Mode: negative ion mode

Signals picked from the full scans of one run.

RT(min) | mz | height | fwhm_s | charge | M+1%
5.51 | 757.154 | 4.8e1 | 6 | - | -
5.54 | 725.356 | 5.4e1 | 6 | - | -
5.56 | 593.148 | 2.4e1 | 6 | - | -
5.58 | 720.272 | 1.0e3 | 4 | 1 | 42
5.58 | 718.255 | 1.4e2 | 5 | - | -
5.58 | 776.190 | 7.7e1 | 4 | - | -
5.58 | 735.268 | 3.4e1 | 9 | - | -
5.58 | 554.113 | 3.0e1 | 8 | - | -
5.58 | 736.262 | 2.7e1 | 7 | - | -
5.59 | 690.258 | 6.7e1 | 4 | - | -
5.63 | 225.112 | 1.4e2 | 4 | - | -
5.68 | 158.893 | 4.1e1 | 77 | - | -
5.70 | 601.261 | 1.4e2 | 5 | - | -
5.71 | 471.117 | 9.1e1 | 6 | - | -
5.71 | 775.312 | 6.0e1 | 8 | - | -
5.71 | 554.106 | 5.3e1 | 6 | - | -
5.71 | 595.082 | 2.5e1 | 8 | - | -
5.73 | 663.261 | 9.9e1 | 4 | - | -
5.73 | 557.109 | 7.5e1 | 7 | - | -
5.73 | 555.110 | 6.6e1 | 8 | - | -
5.73 | 601.086 | 4.9e1 | 6 | - | -
5.73 | 912.390 | 4.9e1 | 8 | - | -
5.73 | 659.039 | 3.4e1 | 9 | - | -
5.78 | 159.892 | 4.7e1 | 114 | - | -
5.92 | 852.221 | 8.0e1 | 5 | - | -
5.92 | 892.117 | 3.9e1 | 7 | - | -
5.92 | 738.036 | 3.8e1 | 8 | - | -
5.93 | 734.284 | 6.7e3 | 4 | 1 | 36
5.93 | 732.269 | 4.9e2 | 4 | 1 | 54
5.93 | 790.206 | 3.7e2 | 5 | 1 | 47
5.93 | 787.199 | 1.8e2 | 4 | 1 | 67
5.93 | 860.168 | 1.7e2 | 5 | 1 | 66
5.93 | 748.269 | 1.4e2 | 4 | 1 | 71
5.93 | 859.168 | 1.4e2 | 4 | - | -
5.93 | 864.169 | 1.0e2 | 5 | - | -
5.93 | 856.174 | 1.0e2 | 4 | 1 | 51
5.93 | 782.276 | 7.4e1 | 6 | - | -
5.93 | 716.243 | 7.0e1 | 7 | 1 | 57
5.93 | 764.261 | 5.4e1 | 4 | - | -
5.93 | 730.244 | 5.1e1 | 5 | - | -
5.93 | 122.969 | 4.7e1 | 124 | - | -
5.93 | 818.235 | 3.3e1 | 4 | - | -
5.95 | 718.253 | 4.8e1 | 6 | - | -
5.95 | 703.263 | 2.7e1 | 4 | - | -
5.95 | 677.260 | 2.4e1 | 10 | - | -
5.97 | 704.279 | 4.1e2 | 5 | 1 | 36
5.97 | 529.190 | 5.2e1 | 5 | - | -
5.99 | 299.186 | 3.2e1 | 8 | - | -
6.00 | 433.098 | 1.7e2 | 4 | - | -
6.00 | 435.096 | 8.4e1 | 9 | - | -
6.00 | 545.055 | 4.7e1 | 5 | - | -
6.00 | 492.095 | 4.7e1 | 5 | - | -
6.00 | 431.098 | 4.4e1 | 4 | - | -
6.02 | 516.084 | 8.8e1 | 7 | - | -
6.05 | 609.163 | 3.4e1 | 5 | - | -
6.05 | 158.894 | 2.4e1 | 6 | - | -
6.10 | 517.099 | 3.7e1 | 8 | - | -
6.10 | 331.172 | 3.6e1 | 12 | - | -
6.12 | 158.891 | 3.0e1 | 70 | - | -
6.16 | 663.254 | 2.7e1 | 4 | - | -
6.17 | 144.896 | 2.4e1 | 49 | - | -
6.19 | 162.892 | 7.1e1 | 337 | - | -
6.19 | 164.889 | 3.2e1 | 7 | - | -
6.26 | 748.296 | 4.7e1 | 7 | - | -
6.27 | 748.303 | 6.8e1 | 9 | - | -
6.31 | 164.892 | 3.4e1 | 12 | - | -
6.34 | 159.894 | 3.9e1 | 7 | - | -
6.34 | 675.258 | 2.4e1 | 6 | - | -
6.36 | 179.106 | 3.0e1 | 6 | - | -
6.38 | 688.285 | 9.9e1 | 7 | 1 | 39
6.38 | 629.257 | 5.0e1 | 6 | 1 | 49
6.39 | 691.256 | 2.7e1 | 5 | 1 | 52
6.46 | 161.890 | 3.1e1 | 20 | - | -
6.56 | 161.894 | 2.4e1 | 6 | - | -
6.56 | 553.225 | 2.3e1 | 5 | - | -
6.67 | 159.892 | 4.1e1 | 48 | - | -
6.84 | 146.898 | 3.2e1 | 92 | - | -
6.84 | 672.292 | 2.6e1 | 6 | - | -
6.99 | 144.891 | 2.5e1 | 8 | - | -
7.02 | 161.893 | 3.3e1 | 35 | - | -
7.07 | 459.108 | 3.1e1 | 7 | - | -
7.09 | 327.215 | 9.7e1 | 9 | - | -
7.21 | 159.894 | 4.1e1 | 13 | - | -
7.26 | 598.276 | 1.3e2 | 10 | 1 | 34
7.38 | 242.174 | 4.1e1 | 7 | - | -
7.38 | 158.894 | 2.8e1 | 24 | - | -
7.55 | 159.893 | 4.2e1 | 91 | - | -
7.55 | 156.894 | 4.1e1 | 87 | - | -
7.55 | 144.890 | 2.4e1 | 32 | - | -
7.58 | 164.894 | 3.9e1 | 134 | - | -
7.60 | 329.229 | 4.9e1 | 10 | 1 | 33
7.62 | 689.335 | 4.8e1 | 10 | 1 | 36
7.62 | 160.893 | 4.4e1 | 6 | - | -
7.62 | 735.339 | 3.3e1 | 13 | - | -
7.62 | 158.892 | 3.0e1 | 34 | - | -
7.62 | 115.920 | 2.5e1 | 59 | - | -
7.74 | 161.893 | 3.3e1 | 61 | - | -
7.84 | 115.918 | 2.4e1 | 12 | - | -
7.86 | 287.220 | 4.6e1 | 12 | - | -
7.96 | 160.893 | 4.2e1 | 20 | - | -
8.01 | 122.969 | 4.5e1 | 284 | - | -
8.18 | 691.349 | 3.7e1 | 16 | - | -
8.23 | 161.890 | 3.6e1 | 9 | - | -
8.32 | 160.891 | 4.8e1 | 161 | - | -
8.35 | 689.325 | 3.0e1 | 9 | - | -
8.40 | 156.894 | 2.8e1 | 37 | - | -
8.50 | 158.890 | 2.7e1 | 11 | - | -
8.55 | 971.424 | 5.2e1 | 12 | 1 | 55
8.62 | 158.894 | 2.4e1 | 13 | - | -
8.69 | 164.891 | 3.3e1 | 16 | - | -
8.79 | 971.436 | 5.0e1 | 14 | 1 | 57
8.93 | 164.894 | 3.3e1 | 50 | - | -
8.94 | 146.898 | 2.6e1 | 22 | - | -
8.96 | 159.894 | 3.7e1 | 7 | - | -
8.96 | 200.891 | 3.1e1 | 88 | - | -
9.01 | 810.389 | 5.2e1 | 11 | - | -
9.01 | 855.377 | 4.7e1 | 20 | - | -
9.05 | 809.376 | 1.5e2 | 20 | 1 | 46
9.08 | 159.891 | 3.9e1 | 9 | - | -
9.10 | 158.893 | 3.0e1 | 52 | - | -
9.13 | 635.006 | 2.4e1 | 8 | - | -
9.15 | 530.083 | 8.6e1 | 18 | 1 | 45
9.18 | 526.086 | 2.6e1 | 9 | - | -
9.25 | 293.177 | 2.5e1 | 11 | - | -
9.25 | 236.105 | 2.3e1 | 12 | - | -
9.44 | 647.335 | 3.1e1 | 10 | 1 | 48
9.47 | 161.893 | 3.3e1 | 35 | - | -
9.49 | 144.895 | 3.0e1 | 22 | - | -
9.52 | 159.895 | 3.0e1 | 17 | - | -
9.54 | 159.892 | 4.3e1 | 49 | - | -
9.56 | 146.897 | 2.6e1 | 21 | - | -
9.66 | 164.892 | 3.4e1 | 18 | - | -
9.66 | 368.978 | 2.6e1 | 10 | - | -
9.69 | 200.893 | 2.7e1 | 7 | - | -
9.78 | 161.894 | 2.5e1 | 12 | - | -
9.88 | 158.891 | 2.7e1 | 24 | - | -
9.90 | 156.895 | 3.2e1 | 26 | - | -
10.19 | 164.892 | 2.6e1 | 6 | - | -
10.22 | 164.896 | 2.6e1 | 8 | - | -
10.30 | 159.893 | 3.3e1 | 72 | - | -
10.47 | 562.313 | 4.1e1 | 18 | 1 | 30
10.47 | 156.893 | 3.3e1 | 56 | - | -
10.63 | 161.894 | 2.6e1 | 17 | - | -
10.64 | 474.261 | 6.7e1 | 14 | - | -
10.68 | 562.309 | 2.8e1 | 11 | - | -
10.68 | 164.896 | 2.6e1 | 11 | - | -
10.75 | 115.920 | 4.3e1 | 136 | - | -
10.75 | 161.891 | 2.6e1 | 22 | - | -
11.00 | 162.894 | 4.0e1 | 11 | - | -
11.14 | 476.273 | 3.3e1 | 12 | - | -
11.14 | 200.890 | 3.2e1 | 65 | - | -
11.21 | 161.889 | 2.3e1 | 14 | - | -
11.31 | 100.932 | 2.6e1 | 91 | - | -
11.39 | 162.892 | 4.1e1 | 25 | - | -
11.48 | 449.265 | 5.3e1 | 25 | 1 | 31
11.51 | 144.895 | 2.4e1 | 11 | - | -
11.58 | 162.892 | 4.2e1 | 140 | - | -
11.65 | 159.892 | 2.8e1 | 24 | - | -
11.68 | 156.894 | 2.4e1 | 43 | - | -
11.73 | 100.934 | 2.4e1 | 45 | - | -
11.80 | 122.971 | 2.4e1 | 7 | - | -
11.83 | 265.146 | 9.1e1 | 20 | - | -
11.83 | 159.894 | 2.5e1 | 38 | - | -
11.99 | 115.920 | 5.2e1 | 87 | - | -
12.07 | 452.277 | 3.3e1 | 11 | - | -
12.11 | 540.330 | 6.4e1 | 6 | - | -
12.11 | 480.304 | 3.5e1 | 10 | - | -
12.12 | 200.889 | 3.4e1 | 12 | - | -
12.14 | 122.969 | 3.3e1 | 43 | - | -
12.28 | 164.893 | 2.5e1 | 51 | - | -
12.31 | 200.891 | 4.4e1 | 63 | - | -
12.33 | 100.968 | 8.7e1 | 612 | - | -
12.45 | 200.891 | 3.7e1 | 7 | - | -
12.58 | 200.894 | 3.6e1 | 17 | - | -
12.63 | 486.287 | 3.3e1 | 18 | - | -
12.77 | 485.281 | 9.7e1 | 30 | 1 | 31
12.89 | 164.895 | 2.3e1 | 49 | - | -
12.94 | 311.169 | 2.8e1 | 20 | - | -
12.97 | 200.893 | 4.7e1 | 17 | - | -
13.06 | 311.164 | 2.4e1 | 33 | - | -
13.28 | 481.255 | 2.5e1 | 18 | - | -
13.45 | 200.889 | 3.6e1 | 27 | - | -
13.47 | 309.172 | 4.2e1 | 15 | - | -
13.54 | 162.895 | 3.4e1 | 21 | - | -
13.69 | 100.933 | 3.8e1 | 77 | - | -
14.32 | 200.893 | 3.1e1 | 34 | - | -
14.33 | 160.893 | 3.1e1 | 37 | - | -
14.52 | 656.415 | 2.7e1 | 4 | - | -
14.54 | 655.420 | 4.3e1 | 7 | - | -
14.66 | 134.895 | 2.4e1 | 31 | - | -
14.84 | 447.255 | 3.5e1 | 9 | - | -
14.86 | 353.193 | 3.0e1 | 11 | - | -
14.88 | 713.188 | 2.6e1 | 16 | - | -
14.88 | 161.890 | 2.5e1 | 15 | - | -
14.93 | 200.891 | 3.0e1 | 12 | - | -
15.03 | 353.199 | 3.6e1 | 23 | - | -
15.15 | 116.926 | 2.0e2 | 160 | - | -
15.18 | 144.891 | 3.2e1 | 27 | - | -
15.29 | 146.897 | 3.4e1 | 42 | - | -
15.32 | 162.892 | 6.0e1 | 77 | - | -
15.34 | 164.893 | 3.1e1 | 8 | - | -
15.35 | 117.927 | 4.0e1 | 57 | - | -
15.37 | 714.170 | 2.5e1 | 7 | - | -
15.39 | 160.892 | 4.5e1 | 58 | - | -
15.39 | 159.892 | 4.1e1 | 80 | - | -
15.39 | 325.180 | 2.9e1 | 24 | - | -
15.41 | 156.894 | 3.5e1 | 77 | - | -
15.41 | 158.891 | 3.5e1 | 45 | - | -
15.42 | 144.893 | 3.6e1 | 14 | - | -
15.44 | 926.215 | 2.4e1 | 5 | - | -
15.54 | 713.177 | 4.5e1 | 30 | - | -
15.56 | 164.895 | 3.2e1 | 41 | - | -
15.56 | 161.892 | 2.9e1 | 35 | - | -
15.56 | 178.844 | 2.9e1 | 14 | - | -
15.59 | 325.184 | 2.9e1 | 7 | 1 | 28
15.64 | 144.893 | 2.7e1 | 7 | - | -
15.66 | 158.893 | 2.6e1 | 8 | - | -
15.69 | 713.187 | 4.1e1 | 10 | - | -
15.69 | 926.233 | 3.0e1 | 19 | - | -
15.75 | 158.895 | 2.5e1 | 5 | - | -
15.78 | 178.841 | 2.9e1 | 14 | - | -
15.81 | 200.855 | 3.3e1 | 18 | - | -
15.85 | 713.177 | 3.4e1 | 15 | - | -
15.87 | 485.279 | 2.7e1 | 6 | - | -
15.90 | 146.898 | 2.8e1 | 13 | - | -
15.90 | 134.894 | 2.6e1 | 16 | - | -
15.97 | 925.225 | 4.0e1 | 55 | - | -
16.04 | 926.234 | 2.8e1 | 7 | - | -
16.12 | 178.844 | 2.8e1 | 26 | - | -
16.24 | 713.175 | 3.6e1 | 14 | 1 | 53
16.26 | 134.894 | 2.3e1 | 19 | - | -
16.27 | 741.435 | 2.8e1 | 4 | - | -
16.27 | 178.842 | 2.3e1 | 33 | - | -
16.38 | 117.924 | 4.4e1 | 72 | - | -
16.39 | 162.894 | 3.1e1 | 26 | - | -
16.39 | 234.817 | 2.9e1 | 13 | - | -
16.41 | 234.820 | 2.4e1 | 23 | - | -
16.44 | 113.926 | 3.3e1 | 83 | - | -
16.46 | 325.186 | 2.5e1 | 16 | - | -
16.48 | 713.173 | 2.7e1 | 9 | - | -
16.53 | 925.226 | 3.1e1 | 16 | - | -
16.53 | 178.838 | 2.4e1 | 7 | - | -
16.55 | 182.987 | 2.7e1 | 23 | - | -
16.56 | 184.864 | 2.3e1 | 16 | - | -
16.60 | 101.934 | 3.5e1 | 78 | - | -
16.61 | 115.919 | 3.7e2 | 148 | - | -
16.68 | 201.856 | 3.2e1 | 52 | - | -
16.70 | 201.853 | 2.7e1 | 17 | - | -
16.72 | 383.703 | 3.9e1 | 13 | - | -
16.82 | 485.286 | 2.4e1 | 14 | - | -
16.87 | 182.988 | 3.3e1 | 18 | - | -
16.90 | 184.862 | 2.4e1 | 35 | - | -
16.94 | 100.933 | 1.7e2 | 127 | - | -
17.00 | 200.856 | 1.1e2 | 83 | - | -
17.02 | 184.865 | 2.8e1 | 12 | - | -
17.06 | 199.850 | 5.4e1 | 84 | - | -
17.11 | 383.706 | 3.3e1 | 34 | - | -
17.12 | 397.222 | 3.1e1 | 22 | - | -
17.16 | 384.710 | 3.0e1 | 12 | - | -
17.26 | 182.987 | 3.3e1 | 44 | - | -
17.28 | 485.281 | 2.8e1 | 11 | - | -
17.28 | 101.934 | 2.6e1 | 21 | - | -
17.29 | 113.925 | 2.6e1 | 8 | - | -
17.29 | 926.220 | 2.4e1 | 18 | - | -
17.51 | 293.177 | 1.0e2 | 29 | - | -
17.53 | 925.224 | 4.2e1 | 36 | - | -
17.55 | 713.170 | 3.2e1 | 21 | - | -
17.65 | 169.878 | 3.4e1 | 4 | - | -
17.65 | 167.877 | 2.9e1 | 7 | - | -
17.70 | 248.959 | 7.1e1 | 8 | - | -
17.72 | 520.908 | 3.7e1 | 7 | - | -
17.72 | 452.919 | 3.4e1 | 9 | - | -
17.74 | 112.985 | 1.4e2 | 83 | - | -
17.74 | 316.949 | 7.4e1 | 7 | - | -
17.74 | 384.935 | 3.7e1 | 8 | - | -
17.74 | 180.975 | 3.1e1 | 6 | - | -
17.82 | 422.785 | 4.7e1 | 6 | - | -
17.82 | 143.897 | 4.2e1 | 8 | - | -
17.85 | 164.895 | 5.4e1 | 7 | - | -
17.85 | 122.970 | 2.9e1 | 13 | - | -
17.89 | 103.920 | 6.2e1 | 13 | - | -
17.89 | 104.928 | 2.6e1 | 7 | - | -
17.91 | 391.782 | 3.9e1 | 14 | - | -
17.91 | 527.703 | 3.4e1 | 10 | - | -
17.91 | 274.856 | 2.5e1 | 8 | - | -
17.91 | 729.550 | 2.4e1 | 9 | - | -
17.92 | 480.719 | 3.3e1 | 9 | - | -
17.94 | 102.950 | 9.2e1 | 21 | - | -
17.94 | 453.783 | 5.4e1 | 5 | - | -
17.94 | 336.857 | 4.0e1 | 13 | - | -
17.94 | 650.632 | 3.7e1 | 6 | - | -
17.94 | 640.650 | 3.4e1 | 8 | - | -
17.96 | 352.851 | 1.5e2 | 12 | - | -
17.96 | 146.938 | 1.2e2 | 12 | - | -
17.96 | 307.854 | 1.2e2 | 9 | 1 | 16
17.96 | 190.926 | 9.4e1 | 15 | - | -
17.96 | 541.708 | 8.4e1 | 13 | - | -
17.96 | 102.948 | 8.2e1 | 18 | - | -
17.96 | 217.860 | 7.6e1 | 15 | - | -
17.96 | 218.868 | 5.1e1 | 5 | - | -
17.96 | 539.714 | 3.7e1 | 9 | - | -
17.96 | 498.708 | 3.6e1 | 13 | - | -
17.96 | 533.707 | 3.0e1 | 11 | - | -
17.96 | 497.722 | 2.4e1 | 11 | - | -
17.97 | 395.776 | 4.6e1 | 9 | - | -
17.97 | 262.857 | 4.5e1 | 8 | - | -
17.97 | 537.709 | 4.4e1 | 9 | - | -
17.97 | 173.871 | 4.4e1 | 10 | - | -
17.97 | 469.774 | 4.1e1 | 8 | - | -
17.97 | 658.632 | 3.8e1 | 9 | - | -
17.97 | 716.612 | 3.7e1 | 7 | - | -
17.97 | 350.850 | 2.7e1 | 10 | - | -
17.97 | 524.697 | 2.3e1 | 7 | - | -
17.99 | 174.874 | 3.7e1 | 16 | - | -
17.99 | 759.561 | 3.6e1 | 5 | - | -
17.99 | 714.568 | 3.0e1 | 9 | - | -
17.99 | 350.857 | 2.7e1 | 9 | - | -
18.04 | 395.786 | 3.0e1 | 8 | - | -
18.04 | 490.665 | 2.7e1 | 8 | - | -
18.08 | 362.720 | 3.3e1 | 22 | - | -
18.08 | 418.745 | 3.1e1 | 10 | - | -
18.08 | 215.826 | 2.7e1 | 18 | - | -
18.08 | 667.532 | 2.3e1 | 8 | - | -
18.09 | 159.893 | 8.0e1 | 73 | - | -
18.09 | 358.716 | 3.1e1 | 27 | - | -
18.09 | 640.566 | 3.0e1 | 10 | - | -
18.09 | 711.547 | 2.6e1 | 15 | - | -
18.11 | 161.893 | 6.0e1 | 67 | - | -
18.11 | 421.744 | 4.5e1 | 11 | - | -
18.11 | 360.717 | 3.9e1 | 16 | - | -
18.11 | 307.849 | 3.9e1 | 6 | - | -
18.11 | 218.827 | 2.7e1 | 13 | - | -
18.11 | 333.759 | 2.6e1 | 9 | - | -
18.13 | 306.782 | 6.8e1 | 18 | - | -
18.13 | 158.892 | 5.9e1 | 78 | - | -
18.13 | 146.897 | 5.1e1 | 26 | - | -
18.13 | 144.896 | 3.7e1 | 29 | - | -
18.13 | 446.680 | 3.5e1 | 8 | - | -
18.13 | 568.638 | 3.4e1 | 10 | - | -
18.13 | 448.670 | 2.7e1 | 21 | - | -
18.13 | 217.824 | 2.7e1 | 17 | - | -
18.14 | 164.892 | 7.3e1 | 41 | - | -
18.14 | 452.680 | 2.6e1 | 7 | - | -
18.18 | 308.782 | 5.7e1 | 20 | - | -
18.18 | 301.785 | 3.1e1 | 9 | - | -
18.18 | 143.900 | 2.7e1 | 8 | - | -
18.19 | 160.892 | 8.8e1 | 46 | - | -
18.19 | 304.785 | 7.7e1 | 18 | - | -
18.19 | 302.782 | 5.9e1 | 18 | - | -
18.19 | 305.787 | 5.2e1 | 26 | - | -
18.19 | 364.725 | 3.1e1 | 14 | - | -
18.23 | 361.713 | 4.5e1 | 17 | - | -
18.23 | 307.854 | 2.6e1 | 8 | - | -
18.25 | 250.944 | 3.2e1 | 13 | - | -
18.26 | 310.781 | 2.5e1 | 7 | - | -
18.28 | 450.675 | 2.4e1 | 12 | - | -
18.33 | 302.786 | 5.6e1 | 12 | - | -
18.36 | 248.941 | 4.0e1 | 8 | - | -
18.36 | 301.793 | 3.1e1 | 10 | - | -
18.38 | 148.900 | 2.3e1 | 14 | - | -
18.40 | 250.940 | 3.8e1 | 10 | - | -
18.43 | 304.782 | 5.5e1 | 42 | - | -
18.45 | 307.783 | 3.5e1 | 4 | - | -
18.47 | 310.785 | 2.8e1 | 20 | - | -
18.57 | 306.785 | 3.7e1 | 38 | - | -
18.62 | 246.935 | 3.7e1 | 37 | - | -
18.62 | 143.899 | 2.4e1 | 50 | - | -
18.65 | 246.940 | 3.1e1 | 18 | - | -
18.67 | 302.785 | 4.7e1 | 23 | - | -
18.76 | 250.939 | 3.7e1 | 11 | - | -
18.86 | 164.891 | 4.9e1 | 6 | - | -
18.86 | 300.787 | 2.6e1 | 8 | - | -
18.87 | 305.781 | 3.0e1 | 15 | - | -
18.91 | 307.788 | 2.8e1 | 4 | - | -
19.04 | 144.897 | 2.7e1 | 20 | - | -
19.10 | 302.781 | 3.0e1 | 16 | - | -
19.18 | 305.784 | 2.6e1 | 13 | - | -
19.23 | 159.894 | 4.8e1 | 10 | - | -
19.28 | 302.791 | 3.7e1 | 12 | - | -
19.30 | 247.942 | 2.4e1 | 12 | - | -
